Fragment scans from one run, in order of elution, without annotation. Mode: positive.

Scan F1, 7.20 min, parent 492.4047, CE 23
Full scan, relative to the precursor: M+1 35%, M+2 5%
66.707 752
69.200 831
70.246 838
75.209 999
102.408 879
108.944 779
135.721 823
167.411 788
181.625 747
182.674 755
242.035 879
257.587 937
272.578 930
278.626 911
393.074 814

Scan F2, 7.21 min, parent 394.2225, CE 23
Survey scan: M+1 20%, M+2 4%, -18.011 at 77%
119.054 844
139.006 968
320.737 999

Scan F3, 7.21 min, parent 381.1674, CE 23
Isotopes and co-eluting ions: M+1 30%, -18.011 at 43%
54.031 14
100.890 15
134.145 16
170.939 17
381.167 999

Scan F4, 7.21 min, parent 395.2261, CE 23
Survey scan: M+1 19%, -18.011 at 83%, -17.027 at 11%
193.119 620
202.066 999
299.738 604
312.113 599

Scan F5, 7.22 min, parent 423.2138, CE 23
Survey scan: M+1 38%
79.890 18
99.881 22
149.164 22
167.898 24
198.140 18
206.241 19
340.001 20
359.734 21
423.214 999

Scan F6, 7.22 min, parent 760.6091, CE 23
85.868 14
102.077 14
105.063 12
149.045 22
184.073 77
221.085 26
239.095 50
281.051 53
282.052 22
283.048 16
299.062 102
300.063 60
301.060 50
339.791 14
341.016 14
355.070 35
356.071 31
357.067 19
359.029 28
360.026 30
361.025 36
415.038 24
416.039 33
417.034 52
423.848 14
429.088 49
430.090 36
431.086 52
432.089 18
455.877 16
498.378 52
503.107 20
504.107 32
505.106 62
536.565 13
760.608 999

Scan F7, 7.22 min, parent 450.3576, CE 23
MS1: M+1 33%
52.005 928
172.949 974
186.048 972
266.942 950
322.654 999
421.995 922
422.140 836

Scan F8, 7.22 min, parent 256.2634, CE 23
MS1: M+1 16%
256.263 999

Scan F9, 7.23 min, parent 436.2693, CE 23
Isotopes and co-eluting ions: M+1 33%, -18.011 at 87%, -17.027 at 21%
236.140 949
276.141 888
312.906 898
321.714 879
405.920 999

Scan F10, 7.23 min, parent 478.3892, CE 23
53.050 972
64.071 764
69.897 812
72.910 881
289.247 999
388.869 835
407.691 912
467.084 776

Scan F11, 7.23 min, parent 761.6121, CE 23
167.055 31
184.073 52
202.066 40
299.061 83
300.064 48
301.059 102
355.067 33
356.070 36
357.068 43
359.029 29
361.026 34
416.037 32
417.034 44
431.086 66
432.086 44
498.378 28
504.109 35
506.106 54
677.864 29
716.771 32
761.611 999

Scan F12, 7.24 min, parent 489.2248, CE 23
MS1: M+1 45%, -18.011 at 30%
160.202 20
169.018 21
239.883 21
335.932 18
354.716 18
356.333 21
377.188 58
400.986 33
406.240 21
433.252 32
487.202 19
489.225 999

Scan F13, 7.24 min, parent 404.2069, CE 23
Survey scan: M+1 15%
159.851 934
208.144 836
237.113 998
239.967 999
294.242 806

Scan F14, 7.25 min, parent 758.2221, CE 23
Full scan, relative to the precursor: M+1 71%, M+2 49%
128.118 37
128.845 40
149.045 84
167.055 86
184.073 230
221.085 152
225.044 87
239.095 227
281.051 356
299.062 999
307.316 35
341.018 121
355.070 365
359.028 356
415.036 270
429.088 618
503.107 557
541.652 32
758.225 80

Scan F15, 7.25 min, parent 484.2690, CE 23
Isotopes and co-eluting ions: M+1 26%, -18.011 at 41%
55.068 110
84.990 104
89.060 143
124.948 106
133.086 108
249.283 107
269.304 113
374.884 106
391.049 128
399.180 149
434.388 109
467.358 191
484.276 999

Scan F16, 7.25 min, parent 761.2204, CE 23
114.902 147
127.971 146
147.924 142
184.073 999
221.084 151
239.096 172
264.726 140
282.052 180
299.061 197
300.062 320
301.059 172
498.379 325
506.105 265
524.908 146

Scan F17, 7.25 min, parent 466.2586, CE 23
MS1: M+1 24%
80.943 659
99.998 613
120.054 641
164.838 548
202.066 999
351.905 560

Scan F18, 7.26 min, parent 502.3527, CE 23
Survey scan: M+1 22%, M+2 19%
56.033 269
67.038 248
71.988 229
254.083 254
281.051 306
299.061 999
358.940 245
359.026 224
415.036 682
416.929 240

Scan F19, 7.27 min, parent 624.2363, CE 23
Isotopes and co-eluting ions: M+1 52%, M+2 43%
88.066 912
210.977 999
279.312 825
419.497 918
455.422 913

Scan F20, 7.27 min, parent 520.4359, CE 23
141.178 923
193.248 999
304.841 996
305.993 975
428.757 963
463.398 999

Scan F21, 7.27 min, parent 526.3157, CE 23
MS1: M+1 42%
151.831 476
192.797 437
266.942 430
282.289 575
327.202 999
441.225 520
450.361 473

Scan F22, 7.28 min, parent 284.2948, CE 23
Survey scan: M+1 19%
284.295 999

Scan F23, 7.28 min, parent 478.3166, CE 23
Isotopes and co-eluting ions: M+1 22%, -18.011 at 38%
55.461 895
55.504 769
93.833 761
152.590 882
249.512 999
314.998 955
348.619 993

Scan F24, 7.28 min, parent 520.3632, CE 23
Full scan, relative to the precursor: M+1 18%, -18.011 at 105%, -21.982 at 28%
124.168 969
144.099 779
236.244 957
266.786 929
394.886 999
442.064 875
474.431 808
497.034 877

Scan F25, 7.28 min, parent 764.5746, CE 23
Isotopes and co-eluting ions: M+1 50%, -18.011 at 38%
80.919 93
102.128 999
246.076 100
257.172 104
530.382 102
663.452 278

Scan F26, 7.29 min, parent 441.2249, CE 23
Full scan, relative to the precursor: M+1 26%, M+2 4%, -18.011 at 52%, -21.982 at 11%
54.072 10
85.979 8
221.009 10
366.129 13
441.225 999

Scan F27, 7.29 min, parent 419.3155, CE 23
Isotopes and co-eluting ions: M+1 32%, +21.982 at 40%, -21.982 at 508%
84.883 881
175.170 986
210.851 884
301.243 845
304.208 886
363.658 999

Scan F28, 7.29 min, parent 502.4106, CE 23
112.884 273
116.132 246
149.045 399
161.177 288
181.158 241
257.777 249
269.716 229
281.051 330
290.185 288
299.062 903
409.878 268
415.036 999

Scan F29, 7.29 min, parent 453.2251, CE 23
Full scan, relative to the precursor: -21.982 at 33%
82.012 65
137.132 69
174.065 66
239.269 71
240.209 67
320.391 63
416.942 75
453.225 999

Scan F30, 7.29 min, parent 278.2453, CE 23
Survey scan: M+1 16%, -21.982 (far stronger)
126.960 162
149.023 215
231.979 208
265.963 160
270.935 154
278.246 999

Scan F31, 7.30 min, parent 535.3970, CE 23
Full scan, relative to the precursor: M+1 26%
57.053 15
244.158 14
262.990 15
281.050 17
299.061 45
383.876 14
415.035 31
503.108 19
535.396 999

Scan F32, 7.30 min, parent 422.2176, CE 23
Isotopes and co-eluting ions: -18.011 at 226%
85.963 773
207.153 711
237.259 760
273.109 762
321.254 741
334.831 999
386.049 789

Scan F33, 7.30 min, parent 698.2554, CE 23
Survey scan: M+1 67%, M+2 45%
77.112 291
102.128 371
221.084 686
239.095 612
274.304 269
291.959 306
295.103 999
315.389 272
369.121 321

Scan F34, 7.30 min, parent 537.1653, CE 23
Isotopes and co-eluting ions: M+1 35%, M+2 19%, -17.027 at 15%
234.061 284
238.011 274
244.266 289
281.296 495
282.280 479
299.061 542
299.306 999
300.062 548
504.107 398
505.425 305

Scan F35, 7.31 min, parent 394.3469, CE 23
60.922 27
107.076 26
140.874 30
305.184 32
317.871 28
329.875 27
394.347 999

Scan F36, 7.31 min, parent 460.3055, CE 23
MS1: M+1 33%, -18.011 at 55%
108.919 887
109.963 936
138.844 742
296.342 999

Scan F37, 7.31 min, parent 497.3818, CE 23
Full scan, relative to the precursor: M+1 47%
73.035 76
125.964 89
132.868 78
349.275 94
370.178 89
465.698 94
497.382 999

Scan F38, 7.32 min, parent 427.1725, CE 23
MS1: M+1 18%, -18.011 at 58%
71.065 40
96.078 41
134.104 38
408.340 41
427.172 999

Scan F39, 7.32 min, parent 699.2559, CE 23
78.062 307
166.816 280
167.077 266
201.154 286
514.421 315
515.105 305
579.534 454
601.516 999
607.166 313
620.586 304

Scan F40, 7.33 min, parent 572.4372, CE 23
89.060 999
133.086 756
154.946 339
202.089 682
249.138 317
251.166 336
280.021 345
555.407 491
559.726 345

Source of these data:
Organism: Homo sapiens
Mass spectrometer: Thermo Orbitrap Exploris 240
Sample: time: 48 hours post infection; material: cultured fibroblast cells; strain: HFF-hTERT fibroblasts; treatment: HCMV infection (TB40/E-GFP); chromatography: Reversed phase; Phenomenex Kinetex C18 (100 x 2.1mm,2.6um); sample source: Primary human fibroblast cells (HFF)
Dataset: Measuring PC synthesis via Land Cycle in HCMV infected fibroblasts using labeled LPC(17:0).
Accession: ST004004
